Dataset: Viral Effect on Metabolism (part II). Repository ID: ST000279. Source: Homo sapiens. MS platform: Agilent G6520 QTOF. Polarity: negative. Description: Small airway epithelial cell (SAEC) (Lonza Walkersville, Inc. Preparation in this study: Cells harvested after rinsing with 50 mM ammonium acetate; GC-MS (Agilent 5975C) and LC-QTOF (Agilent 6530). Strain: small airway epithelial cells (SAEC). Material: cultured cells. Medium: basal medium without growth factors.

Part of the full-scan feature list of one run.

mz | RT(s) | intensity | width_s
446.271 | 71 | 1.3e3 | 33
285.260 | 72 | 1.4e3 | 15
347.012 | 73 | 1.5e3 | 54
287.046 | 73 | 1.3e3 | 46
474.276 | 73 | 1.1e3 | 26
352.091 | 74 | 1.6e3 | 30
269.245 | 76 | 1.5e3 | 7
212.075 | 76 | 1.2e3 | 10
606.001 | 76 | 1.1e3 | 7
459.309 | 77 | 1.4e3 | 17
423.098 | 77 | 1.3e3 | 52
419.240 | 77 | 1.3e3 | 8
463.288 | 77 | 1.3e3 | 8
285.264 | 77 | 1.2e3 | 5
255.023 | 78 | 1.9e3 | 5
316.062 | 80 | 1.2e3 | 31
263.099 | 81 | 1.9e3 | 29
344.996 | 81 | 1.3e3 | 13
473.283 | 81 | 1.3e3 | 11
287.100 | 82 | 2.4e3 | 35
347.087 | 82 | 1.3e3 | 30
254.021 | 82 | 1.2e3 | 10
267.145 | 83 | 2.2e3 | 32
544.964 | 84 | 1.5e3 | 55
301.075 | 84 | 1.2e3 | 12
365.259 | 86 | 1.5e3 | 21
307.016 | 87 | 2.2e3 | 14
383.122 | 87 | 1.6e3 | 16
258.921 | 87 | 1.2e3 | 92
341.028 | 88 | 2.0e3 | 99
277.054 | 88 | 1.5e3 | 21
178.986 | 88 | 1.4e3 | 30
473.277 | 89 | 1.3e3 | 4
285.261 | 90 | 1.4e3 | 23
461.293 | 90 | 1.2e3 | 8
276.050 | 91 | 1.3e3 | 14
165.022 | 92 | 1.7e3 | 7
195.049 | 92 | 1.5e3 | 9
212.072 | 93 | 1.3e3 | 16
171.103 | 93 | 1.2e3 | 19
444.972 | 94 | 1.5e3 | 96
407.273 | 94 | 1.2e3 | 7
269.042 | 94 | 1.1e3 | 11
265.029 | 97 | 1.4e3 | 12
366.106 | 97 | 1.2e3 | 16
137.031 | 97 | 1.2e3 | 14
599.525 | 97 | 1.1e3 | 7
361.186 | 98 | 1.2e3 | 9
308.296 | 99 | 1.3e3 | 6
205.160 | 99 | 1.2e3 | 7
254.075 | 100 | 1.5e3 | 45
344.992 | 100 | 1.3e3 | 6
234.048 | 100 | 1.2e3 | 17
210.921 | 100 | 1.1e3 | 17
267.145 | 101 | 2.3e3 | 9
250.032 | 101 | 1.2e3 | 8
929.544 | 104 | 2.2e3 | 4
588.337 | 104 | 2.1e3 | 10
725.442 | 104 | 2.1e3 | 9
634.385 | 104 | 2.1e3 | 8
649.371 | 104 | 2.0e3 | 4
798.491 | 104 | 2.0e3 | 7
409.202 | 104 | 2.0e3 | 5
566.321 | 104 | 1.9e3 | 7
809.450 | 104 | 1.8e3 | 7
737.440 | 104 | 1.8e3 | 5
711.425 | 104 | 1.7e3 | 4
765.428 | 104 | 1.7e3 | 7
655.390 | 104 | 1.7e3 | 11
688.389 | 104 | 1.7e3 | 10
739.414 | 104 | 1.6e3 | 8
738.433 | 104 | 1.6e3 | 7
811.438 | 104 | 1.6e3 | 8
454.245 | 104 | 1.5e3 | 5
801.457 | 104 | 1.4e3 | 5
680.388 | 104 | 1.4e3 | 16
706.393 | 104 | 1.3e3 | 17
615.368 | 104 | 1.3e3 | 8
415.264 | 105 | 2.4e3 | 6
428.262 | 105 | 2.3e3 | 9
622.346 | 105 | 2.2e3 | 15
589.364 | 105 | 2.2e3 | 8
429.265 | 105 | 2.1e3 | 10
518.297 | 105 | 2.1e3 | 13
375.201 | 105 | 2.1e3 | 7
619.352 | 105 | 2.0e3 | 8
606.354 | 105 | 1.9e3 | 10
452.250 | 105 | 1.8e3 | 8
496.275 | 105 | 1.8e3 | 12
597.366 | 105 | 1.8e3 | 11
405.223 | 105 | 1.7e3 | 19
506.297 | 105 | 1.7e3 | 10
366.143 | 105 | 1.7e3 | 6
627.366 | 105 | 1.7e3 | 19
604.333 | 105 | 1.6e3 | 6
567.314 | 105 | 1.6e3 | 5
533.295 | 105 | 1.5e3 | 5
644.357 | 105 | 1.5e3 | 7
645.357 | 105 | 1.5e3 | 11
643.378 | 105 | 1.5e3 | 7
350.109 | 105 | 1.4e3 | 17
373.225 | 105 | 1.3e3 | 9
455.261 | 105 | 1.3e3 | 6
573.307 | 105 | 1.2e3 | 9
157.032 | 105 | 1.1e3 | 97
636.366 | 106 | 2.3e3 | 7
530.302 | 106 | 2.1e3 | 5
306.154 | 106 | 2.1e3 | 10
431.182 | 106 | 2.1e3 | 4
485.278 | 106 | 2.0e3 | 8
397.141 | 106 | 1.9e3 | 7
465.285 | 106 | 1.8e3 | 6
528.278 | 106 | 1.8e3 | 7
629.365 | 106 | 1.7e3 | 12
549.297 | 106 | 1.7e3 | 15
421.241 | 106 | 1.6e3 | 7
400.238 | 106 | 1.6e3 | 20
527.289 | 106 | 1.5e3 | 10
217.005 | 106 | 1.5e3 | 14
347.089 | 106 | 1.3e3 | 8
483.285 | 106 | 1.3e3 | 9
687.382 | 106 | 1.3e3 | 4
559.313 | 106 | 1.2e3 | 18
523.291 | 106 | 1.2e3 | 8
484.257 | 106 | 1.2e3 | 8
522.299 | 106 | 1.1e3 | 5
618.346 | 107 | 2.2e3 | 11
566.314 | 107 | 2.0e3 | 16
689.369 | 107 | 2.0e3 | 8
383.121 | 107 | 2.0e3 | 20
276.105 | 107 | 1.9e3 | 10
507.308 | 107 | 1.6e3 | 16
557.322 | 107 | 1.6e3 | 10
468.258 | 107 | 1.6e3 | 10
178.046 | 107 | 1.6e3 | 51
679.373 | 107 | 1.5e3 | 12
441.112 | 107 | 1.5e3 | 70
315.241 | 107 | 1.4e3 | 8
542.304 | 107 | 1.3e3 | 10
382.197 | 107 | 1.2e3 | 8
387.206 | 107 | 1.2e3 | 12
598.355 | 107 | 1.2e3 | 6
415.170 | 107 | 1.2e3 | 8
180.995 | 108 | 1.9e3 | 42
456.265 | 108 | 1.9e3 | 13
364.236 | 108 | 1.9e3 | 7
330.989 | 108 | 1.8e3 | 8
276.052 | 108 | 1.6e3 | 9
287.048 | 108 | 1.5e3 | 8
352.094 | 108 | 1.4e3 | 5
455.124 | 108 | 1.4e3 | 7
547.303 | 108 | 1.3e3 | 4
341.033 | 108 | 1.2e3 | 8
535.304 | 108 | 1.2e3 | 7
662.374 | 109 | 2.4e3 | 14
603.348 | 109 | 2.3e3 | 20
531.294 | 109 | 2.3e3 | 11
543.305 | 109 | 2.3e3 | 12
545.300 | 109 | 2.1e3 | 11
556.323 | 109 | 2.0e3 | 8
423.274 | 109 | 2.0e3 | 12
548.290 | 109 | 1.9e3 | 11
500.275 | 109 | 1.8e3 | 5
195.040 | 109 | 1.6e3 | 21
541.304 | 109 | 1.6e3 | 14
544.305 | 109 | 1.5e3 | 8
555.312 | 109 | 1.5e3 | 8
576.308 | 109 | 1.2e3 | 11
423.095 | 109 | 1.2e3 | 22
217.105 | 109 | 1.2e3 | 9
664.347 | 110 | 2.4e3 | 4
318.263 | 110 | 2.4e3 | 12
537.334 | 110 | 2.3e3 | 8
248.049 | 110 | 2.3e3 | 5
327.017 | 110 | 1.9e3 | 17
232.925 | 110 | 1.9e3 | 12
174.961 | 110 | 1.9e3 | 12
277.058 | 110 | 1.8e3 | 16
690.358 | 110 | 1.8e3 | 8
176.984 | 110 | 1.7e3 | 23
498.275 | 110 | 1.7e3 | 14
232.178 | 110 | 1.4e3 | 6
481.306 | 110 | 1.2e3 | 12
455.275 | 110 | 1.1e3 | 15
540.315 | 111 | 2.3e3 | 15
138.942 | 111 | 2.1e3 | 14
130.995 | 111 | 2.0e3 | 28
194.940 | 111 | 2.0e3 | 49
235.112 | 111 | 1.7e3 | 10
485.285 | 111 | 1.7e3 | 12
337.217 | 111 | 1.5e3 | 7
204.914 | 111 | 1.4e3 | 6
325.190 | 111 | 1.3e3 | 9
132.013 | 112 | 1.1e3 | 18
351.222 | 113 | 1.4e3 | 11
373.231 | 113 | 1.3e3 | 13
678.391 | 113 | 1.1e3 | 20
491.282 | 114 | 2.2e3 | 14
518.304 | 114 | 1.7e3 | 14
561.319 | 114 | 1.4e3 | 15
441.291 | 114 | 1.2e3 | 4
474.275 | 115 | 2.4e3 | 10
415.279 | 115 | 2.3e3 | 9
478.319 | 115 | 1.9e3 | 7
584.338 | 115 | 1.8e3 | 19
451.303 | 115 | 1.7e3 | 14
532.317 | 115 | 1.6e3 | 11
323.200 | 115 | 1.5e3 | 12
235.111 | 115 | 1.4e3 | 7
389.261 | 115 | 1.3e3 | 8
652.389 | 115 | 1.3e3 | 9
392.248 | 116 | 2.1e3 | 13
431.274 | 116 | 2.1e3 | 9
492.324 | 116 | 2.0e3 | 4
519.303 | 116 | 1.9e3 | 18
278.154 | 116 | 1.6e3 | 18
601.357 | 116 | 1.5e3 | 8
230.987 | 116 | 1.5e3 | 9
649.364 | 116 | 1.4e3 | 9
555.326 | 116 | 1.3e3 | 14
315.246 | 116 | 1.3e3 | 4
405.316 | 117 | 2.4e3 | 17
301.236 | 117 | 1.6e3 | 14
321.200 | 117 | 1.4e3 | 8
586.337 | 117 | 1.2e3 | 14
595.539 | 117 | 1.2e3 | 15
259.225 | 118 | 1.8e3 | 14
423.323 | 118 | 1.8e3 | 18
402.307 | 118 | 1.6e3 | 8
287.052 | 118 | 1.1e3 | 7
651.603 | 118 | 1.1e3 | 16
590.354 | 118 | 1.1e3 | 10
585.340 | 119 | 2.0e3 | 19
350.306 | 119 | 1.9e3 | 30
626.546 | 119 | 1.6e3 | 15
348.322 | 119 | 1.4e3 | 16
634.376 | 119 | 1.3e3 | 11
571.496 | 120 | 2.4e3 | 12
623.572 | 120 | 2.2e3 | 13
364.357 | 120 | 2.0e3 | 12
315.251 | 120 | 1.2e3 | 8
352.321 | 120 | 1.1e3 | 22
219.176 | 121 | 1.1e3 | 16
534.913 | 123 | 1.1e3 | 14
112.987 | 123 | 1.1e3 | 12
512.973 | 124 | 1.8e3 | 14
194.938 | 124 | 1.6e3 | 11
158.126 | 124 | 1.5e3 | 16
60.994 | 124 | 1.4e3 | 17
310.308 | 124 | 1.3e3 | 11
479.011 | 124 | 1.2e3 | 7
263.042 | 125 | 1.5e3 | 11
514.966 | 125 | 1.5e3 | 15
548.928 | 125 | 1.5e3 | 10
546.933 | 125 | 1.2e3 | 13
390.811 | 125 | 1.2e3 | 10
388.816 | 126 | 1.7e3 | 26
510.980 | 126 | 1.5e3 | 10
354.854 | 126 | 1.4e3 | 33
386.817 | 126 | 1.4e3 | 22
428.349 | 126 | 1.4e3 | 6
472.912 | 126 | 1.2e3 | 9
438.951 | 126 | 1.2e3 | 11
500.952 | 127 | 1.4e3 | 18
496.969 | 127 | 1.3e3 | 14
498.958 | 128 | 1.9e3 | 19
463.005 | 128 | 1.3e3 | 15
257.234 | 130 | 1.7e3 | 11
94.981 | 130 | 1.2e3 | 29
487.277 | 131 | 1.9e3 | 5
327.004 | 131 | 1.4e3 | 18
470.253 | 131 | 1.2e3 | 15
381.370 | 131 | 1.2e3 | 11
181.070 | 132 | 2.3e3 | 14
269.043 | 132 | 2.3e3 | 7
90.986 | 132 | 1.9e3 | 18
383.128 | 132 | 1.9e3 | 7
365.254 | 132 | 1.8e3 | 9
439.116 | 132 | 1.6e3 | 10
178.985 | 132 | 1.5e3 | 6
134.974 | 132 | 1.5e3 | 24
333.162 | 133 | 2.4e3 | 17
143.902 | 133 | 2.2e3 | 16
299.256 | 133 | 2.0e3 | 15
128.035 | 133 | 1.9e3 | 16
169.960 | 133 | 1.9e3 | 14
171.092 | 133 | 1.8e3 | 9
170.002 | 133 | 1.8e3 | 15
176.930 | 133 | 1.4e3 | 16
178.045 | 133 | 1.2e3 | 11
433.071 | 133 | 1.2e3 | 9
313.234 | 134 | 2.3e3 | 14
269.048 | 134 | 2.1e3 | 17
251.130 | 134 | 1.9e3 | 10
291.154 | 134 | 1.9e3 | 11
134.007 | 134 | 1.6e3 | 16
419.055 | 134 | 1.5e3 | 9
283.188 | 134 | 1.5e3 | 11
287.220 | 134 | 1.4e3 | 9
383.346 | 134 | 1.3e3 | 10
280.992 | 134 | 1.3e3 | 7
430.976 | 134 | 1.1e3 | 12
127.948 | 135 | 2.3e3 | 15
267.033 | 135 | 2.2e3 | 17
285.264 | 135 | 2.2e3 | 11
281.134 | 135 | 2.2e3 | 15
197.951 | 135 | 1.9e3 | 13
117.002 | 135 | 1.8e3 | 35
137.936 | 135 | 1.6e3 | 16
187.096 | 135 | 1.6e3 | 20
155.061 | 135 | 1.5e3 | 18
270.880 | 135 | 1.2e3 | 8
185.152 | 135 | 1.2e3 | 18
254.908 | 135 | 1.1e3 | 5
391.086 | 136 | 1.8e3 | 13
353.202 | 136 | 1.8e3 | 15
229.047 | 136 | 1.8e3 | 11
323.108 | 136 | 1.7e3 | 15
381.372 | 136 | 1.5e3 | 9
224.032 | 136 | 1.4e3 | 10
362.183 | 136 | 1.4e3 | 11
491.218 | 136 | 1.3e3 | 9
339.322 | 136 | 1.2e3 | 19
351.217 | 137 | 2.3e3 | 11
279.231 | 137 | 2.2e3 | 20
348.169 | 137 | 1.8e3 | 15
213.185 | 137 | 1.7e3 | 32
187.975 | 137 | 1.6e3 | 14
341.105 | 137 | 1.5e3 | 7
341.194 | 137 | 1.5e3 | 8
301.212 | 137 | 1.4e3 | 10
175.873 | 137 | 1.3e3 | 9
233.148 | 137 | 1.2e3 | 7
285.266 | 138 | 2.3e3 | 11
345.010 | 138 | 2.2e3 | 16
129.091 | 138 | 2.0e3 | 45
242.217 | 138 | 1.7e3 | 19
149.992 | 138 | 1.7e3 | 14
1031.980 | 138 | 1.6e3 | 16
98.952 | 138 | 1.6e3 | 25
163.061 | 138 | 1.4e3 | 19
395.385 | 138 | 1.3e3 | 25
112.985 | 139 | 2.0e3 | 16
127.004 | 139 | 1.9e3 | 15
200.988 | 139 | 1.5e3 | 23
347.012 | 139 | 1.4e3 | 172
166.022 | 139 | 1.4e3 | 9
998.011 | 139 | 1.4e3 | 21
138.022 | 139 | 1.4e3 | 21
201.024 | 139 | 1.3e3 | 19
379.239 | 140 | 1.9e3 | 7
287.049 | 140 | 1.9e3 | 8
185.154 | 140 | 1.6e3 | 36
228.204 | 140 | 1.6e3 | 8
706.995 | 140 | 1.5e3 | 26
188.969 | 140 | 1.3e3 | 10
310.902 | 141 | 2.1e3 | 12
605.997 | 141 | 1.8e3 | 31
1015.985 | 141 | 1.8e3 | 18
1010.026 | 141 | 1.5e3 | 18
129.054 | 141 | 1.3e3 | 22
352.856 | 142 | 2.2e3 | 26
176.983 | 142 | 2.0e3 | 28
351.225 | 142 | 1.9e3 | 7
132.998 | 142 | 1.9e3 | 8
231.012 | 142 | 1.7e3 | 4
840.008 | 142 | 1.4e3 | 14
1008.030 | 142 | 1.4e3 | 19
994.031 | 142 | 1.4e3 | 18
691.975 | 142 | 1.4e3 | 24
242.214 | 142 | 1.3e3 | 8
693.970 | 142 | 1.3e3 | 20
157.027 | 142 | 1.3e3 | 8
1032.980 | 142 | 1.2e3 | 13
270.243 | 142 | 1.2e3 | 9
194.984 | 142 | 1.1e3 | 10
866.006 | 143 | 2.2e3 | 15
404.979 | 143 | 1.8e3 | 13
220.068 | 143 | 1.8e3 | 7
205.159 | 143 | 1.6e3 | 15
783.004 | 143 | 1.5e3 | 16
370.868 | 143 | 1.4e3 | 12
115.041 | 143 | 1.3e3 | 27
827.987 | 143 | 1.3e3 | 19
254.905 | 143 | 1.3e3 | 11
353.196 | 143 | 1.2e3 | 7
225.186 | 143 | 1.2e3 | 15
807.989 | 143 | 1.2e3 | 29
896.015 | 144 | 1.7e3 | 20
299.056 | 144 | 1.5e3 | 7
383.121 | 145 | 2.4e3 | 27
241.073 | 145 | 2.3e3 | 13
287.055 | 145 | 2.0e3 | 15
178.988 | 145 | 1.7e3 | 19
204.913 | 145 | 1.2e3 | 7
272.039 | 145 | 1.2e3 | 7
287.219 | 145 | 1.1e3 | 7
459.307 | 146 | 2.2e3 | 11
473.283 | 146 | 1.5e3 | 5
463.286 | 146 | 1.4e3 | 12
